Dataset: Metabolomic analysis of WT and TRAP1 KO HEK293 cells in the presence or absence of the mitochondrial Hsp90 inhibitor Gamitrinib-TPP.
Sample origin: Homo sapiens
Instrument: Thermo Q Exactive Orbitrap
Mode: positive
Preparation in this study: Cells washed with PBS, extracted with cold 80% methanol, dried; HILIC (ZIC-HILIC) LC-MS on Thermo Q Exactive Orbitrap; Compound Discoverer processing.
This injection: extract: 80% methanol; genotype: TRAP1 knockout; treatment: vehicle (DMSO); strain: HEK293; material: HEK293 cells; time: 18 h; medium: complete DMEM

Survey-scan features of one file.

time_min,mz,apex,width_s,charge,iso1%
12.74,143.107,1.5e4,10,-,-
12.74,371.111,1.5e4,10,-,-
12.74,185.092,1.5e4,389,-,-
12.74,231.143,1.5e4,122,-,-
12.77,654.769,7.1e4,25,-,-
12.77,400.900,6.4e4,15,-,-
12.77,557.860,5.7e4,27,-,-
12.77,396.861,4.9e4,44,-,-
12.77,493.854,3.7e4,32,-,-
12.77,417.859,3.7e4,19,-,-
12.77,192.022,3.6e4,6,-,-
12.77,192.040,3.2e4,14,-,-
12.77,671.797,3.1e4,25,-,-
12.77,248.053,3.1e4,17,-,-
12.77,414.884,2.6e4,40,-,-
12.77,161.993,2.3e4,23,-,-
12.77,182.045,2.3e4,27,-,-
12.77,279.005,2.1e4,38,-,-
12.77,186.185,2.0e4,392,-,-
12.77,134.060,1.7e4,22,-,-
12.77,440.846,1.7e4,23,-,-
12.77,556.863,1.5e4,17,-,-
12.77,155.107,1.4e4,126,-,-
12.77,128.045,1.4e4,14,-,-
12.79,144.982,1.9e5,66,-,-
12.79,531.864,6.9e4,25,-,-
12.79,514.837,4.3e4,25,-,-
12.79,116.011,3.7e4,17,-,-
12.79,233.059,3.4e4,14,-,-
12.79,684.255,2.6e4,21,-,-
12.79,373.911,2.6e4,38,-,-
12.79,430.861,2.1e4,36,-,-
12.79,88.039,2.0e4,18,-,-
12.79,642.782,1.5e4,5,-,-
12.81,196.961,5.5e4,15,-,-
12.81,556.793,4.5e4,18,-,-
12.81,193.032,3.7e4,14,-,-
12.81,100.039,3.3e4,265,-,-
12.81,629.840,3.1e4,22,-,-
12.81,697.793,2.7e4,27,-,-
12.81,811.729,2.5e4,25,-,-
12.81,214.014,2.4e4,17,-,-
12.81,213.016,2.0e4,14,-,-
12.81,357.934,2.0e4,25,-,-
12.81,183.102,1.5e4,63,-,-
12.81,782.714,1.4e4,14,-,-
12.81,231.124,1.4e4,18,-,-
12.83,454.816,6.7e4,28,-,-
12.83,573.820,6.6e4,25,-,-
12.83,414.896,5.0e4,23,-,-
12.83,476.826,4.6e4,25,-,-
12.83,138.066,4.3e4,434,-,-
12.83,658.741,4.3e4,19,-,-
12.83,140.011,3.3e4,19,-,-
12.83,634.796,3.0e4,34,-,-
12.83,166.107,2.7e4,434,-,-
12.83,98.984,2.6e4,19,-,-
12.83,653.786,2.2e4,15,-,-
12.83,399.904,2.2e4,23,-,-
12.83,778.701,2.0e4,21,-,-
12.83,507.918,2.0e4,14,-,-
12.83,120.966,1.9e4,31,-,-
12.83,596.785,1.6e4,27,-,-
12.83,395.877,1.6e4,8,-,-
12.83,392.914,1.6e4,12,-,-
12.83,442.856,1.5e4,22,-,-
12.83,638.810,1.4e4,22,-,-
12.85,460.824,1.9e5,34,1,6
12.85,353.920,1.7e5,31,-,-
12.85,540.833,9.8e4,26,-,-
12.85,578.775,9.6e4,27,-,-
12.85,562.815,5.2e4,39,-,-
12.85,218.943,4.9e4,25,-,-
12.85,239.139,4.7e4,121,-,-
12.85,536.819,4.5e4,30,-,-
12.85,476.798,3.9e4,35,-,-
12.85,702.748,3.1e4,35,-,-
12.85,282.924,3.0e4,45,-,-
12.85,539.837,2.4e4,23,-,-
12.85,680.722,2.2e4,22,-,-
12.85,263.028,2.2e4,47,-,-
12.85,100.021,2.0e4,14,-,-
12.85,294.938,1.9e4,12,-,-
12.85,111.067,1.8e4,242,-,-
12.85,96.064,1.5e4,34,-,-
12.85,718.707,1.5e4,13,-,-
12.87,260.053,1.2e5,15,-,-
12.87,206.066,3.9e4,17,-,-
12.87,145.049,3.6e4,15,-,-
12.87,558.801,3.5e4,35,-,-
12.87,680.766,2.4e4,27,-,-
12.87,413.887,2.1e4,44,-,-
12.87,418.857,1.8e4,17,-,-
12.89,323.090,3.2e4,15,-,-
12.89,816.685,3.1e4,30,-,-
12.89,480.936,2.7e4,18,-,-
12.89,284.053,2.5e4,17,-,-
12.89,492.008,2.1e4,17,-,-
12.89,382.959,1.8e4,14,-,-
12.89,732.772,1.7e4,28,-,-
12.89,404.941,1.4e4,13,-,-
12.92,256.928,2.1e4,45,-,-
12.92,497.962,1.4e4,13,-,-
12.94,278.063,1.7e5,22,1,7
12.94,676.752,6.1e4,38,-,-
12.94,207.005,3.4e4,14,-,-
12.94,656.778,2.2e4,36,-,-
12.94,164.143,1.5e4,31,-,-
12.96,291.130,1.5e5,13,-,-
12.96,109.028,3.3e4,16,-,-
12.96,410.122,2.8e4,13,-,-
12.96,305.001,2.4e4,22,-,-
12.96,225.016,2.4e4,18,-,-
12.98,242.642,1.2e5,16,2,22
12.98,298.993,2.0e4,19,-,-
13.00,498.809,7.1e4,41,-,-
13.00,482.806,3.4e4,35,-,-
13.00,402.978,2.7e4,21,-,-
13.00,502.918,2.6e4,22,-,-
13.00,534.856,2.4e4,40,-,-
13.00,384.872,2.0e4,44,-,-
13.02,698.734,3.6e4,39,-,-
13.02,580.784,1.8e4,30,-,-
13.02,292.133,1.7e4,10,-,-
13.05,374.850,2.0e4,48,-,-
13.05,678.759,1.8e4,35,-,-
13.05,736.719,1.6e4,34,-,-
13.07,622.782,3.7e4,33,-,-
13.07,416.872,3.4e4,44,-,-
13.07,838.667,2.2e4,34,-,-
13.07,617.826,2.0e4,43,-,-
13.07,464.838,1.9e4,40,-,-
13.09,219.005,4.1e4,16,-,-
13.09,600.756,2.8e4,38,-,-
13.09,600.799,2.7e4,44,-,-
13.09,237.016,2.2e4,18,-,-
13.09,618.767,1.6e4,27,-,-
13.11,367.135,7.4e4,18,-,-
13.11,436.878,3.9e4,45,-,-
13.11,86.024,1.5e4,151,-,-
13.11,362.890,1.4e4,35,-,-
13.13,273.037,1.0e5,17,-,-
13.13,305.080,7.1e4,22,-,-
13.13,313.029,4.6e4,18,-,-
13.13,460.867,4.2e4,45,-,-
13.13,308.075,2.1e4,16,-,-
13.13,424.156,1.7e4,14,-,-
13.13,397.145,1.6e4,12,-,-
13.15,256.899,3.4e4,51,-,-
13.15,291.047,3.3e4,17,-,-
13.15,359.875,1.4e4,35,-,-
13.15,290.063,1.4e4,14,-,-
13.18,265.056,2.2e4,33,-,-
13.18,720.715,1.6e4,29,-,-
13.20,240.925,1.9e5,53,-,-
13.20,243.074,1.2e5,33,-,-
13.20,584.798,2.4e4,39,-,-
13.20,724.730,2.1e4,36,-,-
13.20,482.996,1.5e4,14,-,-
13.22,190.071,5.3e4,17,-,-
13.22,500.023,3.8e4,18,-,-
13.22,458.861,3.4e4,33,-,-
13.22,452.054,2.8e4,14,-,-
13.22,402.840,2.7e4,25,-,-
13.22,504.831,2.5e4,29,-,-
13.22,520.790,2.3e4,47,-,-
13.24,338.901,7.4e4,48,-,-
13.24,304.906,3.8e4,38,-,-
13.24,274.092,3.4e4,14,-,-
13.24,338.876,1.9e4,33,-,-
13.24,172.060,1.7e4,12,-,-
13.24,348.069,1.7e4,17,-,-
13.26,332.095,1.8e5,13,1,15
13.26,520.834,1.9e4,33,-,-
13.26,556.837,1.9e4,27,-,-
13.26,299.950,1.4e4,48,-,-
13.28,88.039,2.3e4,17,-,-
13.28,316.894,1.4e4,23,-,-
13.31,478.835,8.7e4,31,-,-
13.31,644.764,2.1e4,29,-,-
13.33,380.858,2.0e5,33,-,-
13.33,207.998,9.5e4,16,-,-
13.33,296.097,9.4e4,17,1,11
13.33,360.883,6.0e4,35,-,-
13.33,278.910,5.7e4,26,-,-
13.33,418.843,5.2e4,38,-,-
13.33,500.817,4.8e4,25,-,-
13.33,159.076,2.3e4,30,-,-
13.33,323.091,2.1e4,18,-,-
13.33,538.801,1.6e4,21,-,-
13.33,383.130,1.6e4,7,-,-
13.33,376.858,1.5e4,25,-,-
13.33,459.172,1.4e4,10,-,-
13.35,462.849,2.1e4,59,-,-
13.35,480.843,2.0e4,23,-,-
13.35,229.980,1.7e4,16,-,-
13.35,410.140,1.6e4,13,-,-
13.35,542.816,1.5e4,30,-,-
13.37,396.832,3.3e4,33,-,-
13.37,272.053,2.0e4,21,-,-
13.37,205.155,1.7e4,21,-,-
13.39,178.993,2.4e4,12,-,-
13.39,382.883,1.8e4,23,-,-
13.42,353.119,8.0e4,16,-,-
13.42,303.047,3.8e4,30,-,-
13.42,316.866,1.4e4,16,-,-
13.46,364.065,2.5e4,17,-,-
13.46,687.020,1.7e4,14,-,-
13.48,611.026,4.0e4,18,-,-
13.48,333.058,2.5e4,19,-,-
13.48,567.062,2.4e4,16,-,-
13.48,351.068,2.1e4,22,-,-
13.48,321.058,1.8e4,27,-,-
13.50,406.013,2.7e4,25,-,-
13.50,665.038,2.5e4,17,-,-
13.50,400.244,1.7e4,357,-,-
13.50,321.129,1.6e4,12,-,-
13.50,366.096,1.5e4,9,-,-
13.52,225.016,2.3e5,17,1,7
13.52,589.044,1.3e5,18,1,19
13.52,98.984,1.7e4,16,-,-
13.54,127.039,1.6e5,16,1,7
13.54,223.058,2.7e4,23,-,-
13.54,260.011,2.3e4,73,-,-
13.54,140.011,2.0e4,16,-,-
13.54,521.066,1.5e4,8,-,-
13.57,241.049,9.4e4,29,-,-
13.57,605.980,6.8e4,19,-,-
13.57,284.053,5.1e4,16,-,-
13.57,260.053,3.3e4,16,-,-
13.57,298.993,2.3e4,16,-,-
13.57,279.005,1.8e4,42,-,-
13.57,222.005,1.4e4,30,-,-
13.59,627.946,6.9e4,18,1,25
13.59,207.005,6.2e4,16,-,-
13.59,402.978,5.5e4,18,-,-
13.59,768.032,4.9e4,13,1,24
13.59,305.001,4.1e4,18,-,-
13.59,725.925,4.0e4,19,-,-
13.59,266.042,3.2e4,14,-,-
13.59,669.918,2.9e4,25,-,-
13.59,200.023,2.5e4,35,-,-
13.59,318.040,2.3e4,13,-,-
13.59,440.963,2.0e4,19,-,-
13.59,912.004,1.8e4,13,-,-
13.59,332.074,1.5e4,10,-,-
13.61,199.039,6.6e4,19,-,-
13.61,545.959,5.0e4,19,-,-
13.61,140.002,3.8e4,25,-,-
13.61,790.014,3.8e4,14,-,-
13.61,671.926,2.6e4,22,-,-
13.61,647.936,2.3e4,23,-,-
13.61,538.083,2.1e4,13,-,-
13.61,589.992,2.0e4,19,-,-
13.61,589.009,1.8e4,18,-,-
13.61,158.012,1.4e4,13,-,-
13.63,551.969,1.1e5,22,1,12
13.63,546.999,4.2e4,19,-,-
13.63,567.969,3.7e4,22,-,-
13.63,586.976,3.5e4,14,-,-
13.63,359.085,3.3e4,14,-,-
13.63,747.914,2.9e4,25,-,-
13.63,589.952,2.8e4,26,-,-
13.63,531.970,2.5e4,14,-,-
13.63,769.899,2.0e4,22,-,-
13.63,741.903,1.7e4,17,-,-
13.63,567.939,1.7e4,16,-,-
13.63,665.911,1.6e4,17,-,-
13.63,530.972,1.5e4,14,-,-
13.63,643.926,1.5e4,17,-,-
13.63,424.959,1.4e4,14,-,-
13.65,649.945,6.9e4,23,-,-
13.65,262.050,4.8e4,23,-,-
13.65,182.032,3.2e4,26,-,-
13.65,508.034,2.2e4,16,-,-
13.65,241.154,1.8e4,166,-,-
13.65,437.134,1.4e4,8,-,-
13.67,175.144,5.8e4,25,-,-
13.67,216.160,1.7e4,394,-,-
13.67,212.149,1.5e4,95,-,-
13.67,691.900,1.4e4,17,-,-
13.72,137.059,2.4e4,30,-,-
13.72,169.086,1.8e4,95,-,-
13.74,230.231,1.5e4,126,-,-
13.74,125.082,1.4e4,302,-,-
13.76,426.991,1.0e5,17,1,12
13.76,164.057,2.0e4,33,-,-
13.76,149.023,1.5e4,40,-,-
13.76,299.085,1.5e4,12,-,-
13.78,744.082,9.8e4,16,1,27
13.78,448.973,3.6e4,16,-,-
13.78,504.831,1.7e4,59,-,-
13.80,134.045,4.2e4,20,-,-
13.80,338.876,1.4e4,21,-,-
13.80,173.092,1.4e4,42,-,-
13.85,382.865,4.0e4,52,-,-
13.87,221.014,2.5e4,14,-,-
13.87,460.838,1.5e4,22,-,-
13.89,199.033,7.6e4,13,-,-
13.89,177.051,5.6e4,16,-,-
13.89,484.831,3.5e4,58,-,-
13.89,540.810,1.4e4,21,-,-
13.91,262.907,2.2e5,58,-,-
13.91,248.076,1.7e5,17,1,9
13.91,263.087,3.3e4,12,-,-
13.91,193.002,3.0e4,392,-,-
13.91,564.798,3.0e4,26,-,-
13.91,246.110,1.7e4,45,-,-
13.91,406.854,1.6e4,60,-,-
13.94,176.038,1.1e5,18,-,-
13.94,278.881,5.1e4,56,-,-
13.94,440.824,3.5e4,24,-,-
13.94,480.843,1.6e4,21,-,-
13.94,424.865,1.4e4,35,-,-
13.96,322.873,4.4e4,51,-,-
13.96,586.779,1.6e4,51,-,-
13.96,415.955,1.4e4,12,-,-
13.98,295.996,7.5e4,16,-,-
13.98,348.140,7.1e4,16,-,-
13.98,270.058,1.7e4,12,-,-
14.00,420.851,2.9e4,50,-,-
14.00,362.062,2.0e4,13,-,-
14.02,404.025,2.1e5,17,1,11
14.02,340.081,8.5e4,14,-,-
14.02,426.007,4.6e4,17,-,-
14.02,157.080,1.8e4,179,-,-
14.04,70.570,1.5e4,7,-,-
14.07,755.099,2.2e4,14,-,-
14.07,679.105,2.2e4,16,-,-
14.07,275.018,1.6e4,17,-,-
14.09,309.165,1.9e5,24,1,15
14.09,657.123,1.0e5,17,1,27
14.09,188.176,2.5e4,55,-,-
14.09,192.050,1.7e4,14,-,-
14.11,307.083,5.8e4,8,2,26
14.11,651.115,3.3e4,13,-,-
14.11,70.570,1.8e4,8,-,-
14.18,205.155,8.1e4,20,-,-
14.22,230.964,4.5e4,17,-,-
14.22,187.000,3.4e4,18,-,-
14.22,304.025,2.9e4,14,-,-
14.22,328.941,2.4e4,14,-,-
14.22,334.035,1.8e4,13,-,-
14.22,350.923,1.5e4,17,-,-
14.24,208.982,2.8e4,17,-,-
14.24,464.129,2.3e4,13,-,-
14.24,213.160,1.7e4,409,-,-
14.26,442.147,7.0e4,14,1,23
14.26,238.038,6.3e4,13,-,-
14.28,456.858,1.4e4,47,-,-
14.31,341.918,2.6e4,54,-,-
14.31,467.997,2.2e4,14,-,-
14.31,454.869,1.6e4,49,-,-
14.33,590.089,4.1e4,16,-,-
14.35,408.161,5.0e4,16,-,-
14.35,350.156,2.4e4,14,-,-
14.35,157.122,1.4e4,57,-,-
14.37,631.170,1.5e5,12,1,26
14.37,299.085,2.9e4,14,-,-
14.37,604.982,2.3e4,12,-,-
14.37,538.166,1.8e4,20,-,-
14.37,158.045,1.6e4,14,-,-
14.39,447.039,1.3e5,14,1,15
14.39,349.062,1.0e5,13,1,11
14.39,259.092,4.5e4,14,-,-
14.39,287.087,3.6e4,13,-,-
14.39,149.064,3.1e4,24,-,-
14.39,469.021,2.9e4,13,-,-
14.39,371.044,2.2e4,13,-,-
14.39,463.013,1.9e4,10,-,-
14.39,365.036,1.8e4,9,-,-
14.39,336.140,1.4e4,13,-,-
14.42,340.884,5.5e4,51,-,-
14.42,322.124,1.5e4,12,-,-
14.42,460.841,1.5e4,25,-,-
14.44,412.895,1.4e4,47,-,-
14.46,404.865,3.5e4,52,-,-
14.46,366.881,2.1e4,28,-,-
14.46,298.903,1.9e4,25,-,-
14.46,432.888,1.6e4,34,-,-
14.46,360.859,1.4e4,48,-,-
14.48,300.892,1.1e5,58,-,-
14.48,146.165,3.4e4,42,-,-
14.48,307.051,2.1e4,11,-,-
14.48,405.029,2.1e4,13,-,-
14.48,506.814,1.9e4,50,-,-
14.50,245.077,2.3e5,14,1,11
14.50,285.069,1.7e5,14,1,11
14.50,369.249,1.0e5,24,1,21
14.50,158.922,9.5e4,65,-,-
14.50,185.128,5.7e4,5,-,-
14.50,242.907,3.0e4,33,-,-
14.50,284.889,2.3e4,52,-,-
14.50,298.187,2.1e4,14,-,-
14.50,355.019,2.0e4,13,-,-
14.50,124.938,1.7e4,56,-,-
14.50,246.933,1.5e4,12,-,-
14.52,301.043,1.7e4,9,-,-
14.52,438.977,1.4e4,16,-,-
14.55,114.095,1.4e4,39,-,-
